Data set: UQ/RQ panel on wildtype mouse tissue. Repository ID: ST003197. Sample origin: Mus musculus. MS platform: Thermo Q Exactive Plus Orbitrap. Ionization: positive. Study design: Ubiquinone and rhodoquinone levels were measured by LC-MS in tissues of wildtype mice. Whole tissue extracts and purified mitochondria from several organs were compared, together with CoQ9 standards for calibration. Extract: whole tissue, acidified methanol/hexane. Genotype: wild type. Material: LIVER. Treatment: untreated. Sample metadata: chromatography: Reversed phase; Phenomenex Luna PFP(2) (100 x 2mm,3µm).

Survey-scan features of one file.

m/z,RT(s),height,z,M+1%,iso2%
860.481,620,3.5e4,-,-,-
918.543,620,2.0e4,-,-,-
861.502,620,2.2e4,-,-,-
703.568,621,2.1e4,-,-,-
874.505,621,1.7e4,-,-,-
903.591,621,3.0e4,-,-,-
906.601,621,2.8e4,-,-,-
708.501,621,2.2e4,-,-,-
874.492,621,1.9e4,-,-,-
722.507,621,1.7e4,-,-,-
861.513,622,2.6e4,-,-,-
912.542,622,1.9e4,-,-,-
840.563,622,1.9e4,-,-,-
815.692,622,3.8e4,-,-,-
854.574,622,3.0e4,-,-,-
858.504,622,2.7e4,-,-,-
842.536,623,1.6e4,-,-,-
817.554,623,1.6e4,-,-,-
858.494,623,2.9e4,-,-,-
857.576,623,2.3e4,-,-,-
714.507,623,1.9e4,-,-,-
907.516,624,2.3e4,-,-,-
839.556,624,1.6e4,-,-,-
817.556,624,1.9e4,-,-,-
754.551,624,2.4e4,-,-,-
815.704,625,3.7e4,-,-,-
908.515,625,1.9e4,-,-,-
897.489,625,1.6e4,-,-,-
752.549,625,2.8e4,-,-,-
822.598,625,2.7e4,-,-,-
883.508,625,1.9e4,-,-,-
690.507,625,3.5e4,-,-,-
878.581,625,3.2e4,-,-,-
861.504,625,2.9e4,-,-,-
890.558,625,1.8e4,-,-,-
860.485,626,4.4e4,-,-,-
912.551,626,2.2e4,-,-,-
852.570,626,1.8e4,-,-,-
868.530,626,1.6e4,-,-,-
854.580,626,2.9e4,-,-,-
907.500,626,2.6e4,-,-,-
874.500,626,2.0e4,-,-,-
845.535,626,2.0e4,-,-,-
858.486,627,2.7e4,-,-,-
874.503,627,2.1e4,-,-,-
861.499,627,2.4e4,-,-,-
831.571,627,2.2e4,-,-,-
894.549,627,1.7e4,-,-,-
795.575,627,3.2e4,-,-,-
906.603,627,3.0e4,-,-,-
848.457,627,1.8e4,-,-,-
942.494,627,1.7e4,-,-,-
800.639,628,1.9e4,-,-,-
890.549,628,2.1e4,-,-,-
866.511,628,1.7e4,-,-,-
912.545,628,2.0e4,-,-,-
941.486,628,2.4e4,-,-,-
918.541,628,1.8e4,-,-,-
879.573,628,1.7e4,-,-,-
861.625,628,1.8e4,-,-,-
800.658,629,1.8e4,-,-,-
855.570,629,1.6e4,-,-,-
857.571,629,1.9e4,-,-,-
926.517,629,1.8e4,-,-,-
850.553,629,1.7e4,-,-,-
850.496,629,2.0e4,-,-,-
822.600,630,3.0e4,-,-,-
818.581,630,2.2e4,-,-,-
754.550,630,2.6e4,1,51,-
906.603,630,2.4e4,-,-,-
883.521,630,2.2e4,-,-,-
866.514,630,1.7e4,1,61,-
845.534,631,2.0e4,-,-,-
831.577,631,2.3e4,-,-,-
861.503,631,2.9e4,-,-,-
906.627,631,3.0e4,-,-,-
815.557,632,1.7e4,-,-,-
866.513,632,1.7e4,-,-,-
890.557,632,2.1e4,-,-,-
855.565,632,1.6e4,-,-,-
857.576,632,1.6e4,-,-,-
911.554,633,3.0e4,-,-,-
831.572,633,2.2e4,-,-,-
703.572,633,2.1e4,-,-,-
890.577,633,2.4e4,-,-,-
815.554,633,1.8e4,-,-,-
906.628,634,2.9e4,-,-,-
850.570,634,2.3e4,-,-,-
782.273,634,1.7e4,-,-,-
874.517,634,1.6e4,-,-,-
789.504,634,1.6e4,-,-,-
881.510,634,2.6e4,-,-,-
918.542,634,1.9e4,-,-,-
862.630,634,1.8e4,-,-,-
881.499,635,2.5e4,-,-,-
867.529,635,1.7e4,-,-,-
861.537,635,2.7e4,-,-,-
839.547,635,2.2e4,-,-,-
890.559,636,1.9e4,-,-,-
883.517,636,3.0e4,-,-,-
